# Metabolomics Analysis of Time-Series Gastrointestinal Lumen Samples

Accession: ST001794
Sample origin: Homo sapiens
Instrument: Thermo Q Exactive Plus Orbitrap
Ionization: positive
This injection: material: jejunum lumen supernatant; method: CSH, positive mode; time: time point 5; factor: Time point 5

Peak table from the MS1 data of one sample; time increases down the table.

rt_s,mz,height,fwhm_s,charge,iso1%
24,289.0910,2.3e5,2,-,-
24,833.3013,2.1e5,3,-,-
24,331.1012,2.1e5,2,-,-
24,349.0905,1.7e5,2,-,-
24,416.2141,1.6e5,2,-,-
24,247.0797,6.0e5,1,-,-
24,388.2552,5.4e5,2,-,-
24,316.1127,5.1e5,1,-,-
24,283.1761,5.1e5,2,-,-
24,344.2294,4.7e5,4,-,-
24,305.1583,4.6e5,1,-,-
24,223.0412,4.4e5,1,-,-
24,134.1179,4.3e5,2,-,-
24,318.1461,4.1e5,5,-,-
24,253.1293,3.8e5,3,-,-
24,381.0808,3.7e5,2,-,-
24,337.0909,3.6e5,2,-,-
24,432.2819,3.6e5,3,-,-
24,360.1663,3.5e5,3,-,-
24,151.5548,3.3e5,4,-,-
24,146.0929,3.2e5,2,-,-
24,146.1180,3.1e5,1,-,-
24,413.0852,3.0e5,2,-,-
24,121.0401,2.1e5,2,-,-
24,319.1380,1.1e5,3,-,-
25,261.1317,7.2e5,2,-,-
25,212.1501,5.3e5,2,-,-
25,181.0727,4.3e5,4,-,-
25,196.1553,4.3e5,3,-,-
25,233.0795,4.0e5,2,-,-
25,240.1815,4.0e5,3,-,-
25,256.1765,3.6e5,2,-,-
25,245.1007,3.2e5,2,-,-
25,133.0863,3.0e5,2,-,-
25,139.0507,2.9e5,2,-,-
25,123.0557,2.7e5,2,-,-
25,162.1129,2.6e5,3,-,-
25,185.1293,1.4e5,3,-,-
25,415.1012,5.3e5,2,-,-
25,354.1173,4.5e5,3,-,-
